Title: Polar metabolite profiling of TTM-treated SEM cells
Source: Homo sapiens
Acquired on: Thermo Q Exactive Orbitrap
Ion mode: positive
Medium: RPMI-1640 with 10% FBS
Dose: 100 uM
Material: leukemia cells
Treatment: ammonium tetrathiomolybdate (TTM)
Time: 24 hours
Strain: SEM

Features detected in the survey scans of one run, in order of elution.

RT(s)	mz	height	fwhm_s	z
296	298.093	2.9e5	51	-
296	297.109	2.9e5	17	-
296	226.083	2.6e5	8	-
296	273.061	2.6e5	13	-
296	240.098	2.4e5	44	-
296	166.050	2.4e5	29	-
296	400.974	2.0e5	10	-
296	222.077	1.9e5	16	-
296	335.007	1.9e5	5	-
296	194.093	1.8e5	60	-
296	103.055	1.6e5	7	-
297	170.045	6.2e5	57	-
297	272.077	5.2e5	45	-
297	207.077	4.2e5	26	-
297	173.081	3.6e5	13	-
297	238.071	2.8e5	16	-
297	266.066	2.7e5	14	-
297	328.104	2.4e5	41	-
297	265.083	1.9e5	18	-
297	356.098	1.9e5	26	-
297	305.087	1.5e5	9	-
297	211.089	1.5e5	14	-
297	310.093	1.5e5	15	-
297	317.087	1.5e5	8	-
297	270.061	1.3e5	6	-
297	271.082	1.2e5	8	-
299	146.981	7.3e5	26	-
299	185.100	4.9e5	45	-
299	212.103	4.1e5	54	-
299	345.088	3.9e5	10	-
299	208.065	2.1e5	9	-
299	350.109	2.0e5	17	-
299	330.083	2.0e5	34	-
299	185.104	1.9e5	20	-
299	309.109	1.8e5	38	-
299	367.006	1.8e5	41	-
299	351.011	1.7e5	14	-
299	248.077	1.6e5	20	-
299	288.072	1.5e5	13	-
299	193.061	1.4e5	16	-
299	158.090	1.2e5	33	-
299	124.063	1.1e5	13	-
300	196.061	6.8e5	38	-
300	108.068	6.8e5	24	-
300	252.087	3.6e5	32	-
300	227.067	1.9e5	20	-
300	142.070	1.6e5	16	-
300	348.093	1.6e5	7	-
300	403.306	1.5e5	25	-
300	190.050	1.5e5	60	-
300	218.066	1.5e5	10	-
300	223.108	1.5e5	23	-
300	247.093	1.2e5	13	-
301	268.082	3.6e5	38	-
301	237.088	3.2e5	21	-
301	253.082	2.3e5	54	-
301	140.082	2.0e5	15	-
302	199.108	8.0e5	38	-
302	160.061	7.9e5	37	-
302	337.032	7.2e5	22	1
302	234.145	5.9e5	20	-
302	329.116	5.6e5	11	-
302	187.097	4.5e5	62	-
302	336.024	4.5e5	45	-
302	301.121	3.4e5	10	-
302	213.124	3.1e5	17	-
302	126.079	2.6e5	9	-
302	362.109	2.3e5	9	-
302	320.098	2.2e5	17	-
302	358.143	2.0e5	10	-
302	254.114	2.0e5	22	-
302	251.070	1.9e5	9	-
302	152.035	1.4e5	14	-
302	287.077	1.4e5	13	-
302	269.078	1.3e5	10	-
303	245.066	4.8e5	16	-
303	364.991	3.9e5	33	-
303	287.088	3.5e5	23	-
303	288.083	3.3e5	17	-
303	313.104	2.7e5	24	-
303	330.119	2.7e5	44	-
303	319.021	2.6e5	24	-
303	352.061	2.5e5	16	-
303	199.089	2.0e5	17	-
303	302.124	2.0e5	11	-
303	137.046	1.7e5	14	-
303	181.098	1.3e5	55	-
304	154.098	6.2e5	49	-
304	256.083	5.4e5	41	-
304	341.116	4.7e5	14	-
304	152.071	3.0e5	36	-
304	158.045	2.5e5	21	-
304	358.114	2.3e5	38	-
304	367.060	2.2e5	13	-
304	342.119	1.9e5	34	-
304	263.070	1.9e5	26	-
304	155.107	1.8e5	43	-
304	249.088	1.7e5	15	-
304	280.082	1.6e5	16	-
304	493.981	1.2e5	9	-
305	95.061	8.7e5	59	-
305	173.086	7.9e5	8	-
305	109.076	6.1e5	31	-
305	210.077	3.2e5	37	-
305	127.039	3.2e5	44	-
305	357.111	2.9e5	13	-
305	325.104	2.6e5	29	-
305	237.170	2.0e5	10	-
305	282.109	1.5e5	9	-
305	113.075	1.5e5	9	-
305	288.120	1.4e5	6	-
307	103.039	5.6e5	34	-
307	185.086	4.5e5	62	-
307	283.093	3.2e5	38	-
307	140.071	2.8e5	46	-
307	316.103	2.7e5	59	-
308	344.098	4.4e5	36	-
308	260.077	3.3e5	45	-
308	87.044	2.9e5	17	-
308	295.093	2.0e5	37	-
308	290.124	1.7e5	16	-
308	361.367	1.7e5	18	-
308	114.068	1.6e5	10	-
308	311.088	1.4e5	9	-
309	285.109	5.3e5	53	-
309	232.155	3.4e5	23	-
309	82.053	2.5e5	31	-
309	478.955	2.5e5	24	-
309	326.088	2.4e5	22	-
309	128.071	2.1e5	30	-
309	105.074	1.8e5	15	-
310	190.072	5.4e5	41	-
310	226.072	3.8e5	66	-
310	789.621	3.0e5	48	-
310	323.088	2.7e5	18	-
310	346.151	2.7e5	14	-
310	140.035	2.5e5	37	-
310	188.075	2.1e5	45	-
310	207.018	2.1e5	32	-
310	374.109	1.9e5	60	-
310	400.245	1.9e5	67	-
310	122.072	1.9e5	32	-
310	223.072	1.8e5	47	-
310	271.129	1.6e5	39	-
310	331.114	1.6e5	6	-
310	353.168	1.6e5	7	-
310	830.910	1.5e5	8	-
310	189.096	1.4e5	9	-
310	366.076	1.4e5	8	-
311	88.076	8.3e5	68	-
311	114.055	6.2e5	53	-
311	170.082	5.8e5	44	-
311	560.048	4.9e5	16	-
311	124.040	3.5e5	53	-
311	304.103	3.3e5	63	-
311	197.045	2.9e5	24	-
311	217.091	2.4e5	43	-
311	177.066	2.3e5	36	-
311	479.948	2.2e5	16	-
311	185.104	2.1e5	40	-
311	244.130	2.0e5	59	-
311	394.354	1.8e5	61	-
311	462.044	1.8e5	10	-
311	247.167	1.7e5	14	-
311	722.511	1.6e5	9	-
311	241.119	1.6e5	22	-
311	96.045	1.5e5	21	-
311	113.060	1.4e5	8	-
312	187.061	4.8e5	30	-
312	221.056	3.6e5	29	-
312	448.978	3.4e5	38	-
312	327.119	3.1e5	46	-
312	147.077	2.9e5	40	-
312	289.138	2.4e5	26	-
312	185.056	2.2e5	38	-
312	231.070	1.7e5	9	-
312	170.093	1.6e5	36	-
312	214.119	1.5e5	7	-
312	424.365	1.4e5	69	-
313	169.061	7.4e5	30	-
313	160.074	3.2e5	15	-
313	229.119	2.4e5	45	-
313	147.092	2.1e5	54	-
313	263.051	2.0e5	14	-
313	182.045	1.7e5	8	-
313	123.081	1.3e5	9	-
315	382.071	3.4e5	43	-
315	231.117	2.9e5	15	-
315	85.029	2.4e5	41	-
315	170.118	2.4e5	52	-
315	313.177	2.1e5	76	-
315	270.109	2.0e5	41	-
315	236.077	1.8e5	33	-
315	294.055	1.8e5	16	-
315	362.109	1.7e5	13	-
315	296.077	1.6e5	10	-
315	312.108	1.3e5	10	-
316	788.618	5.8e5	43	-
316	567.066	4.1e5	13	-
316	284.125	4.0e5	30	-
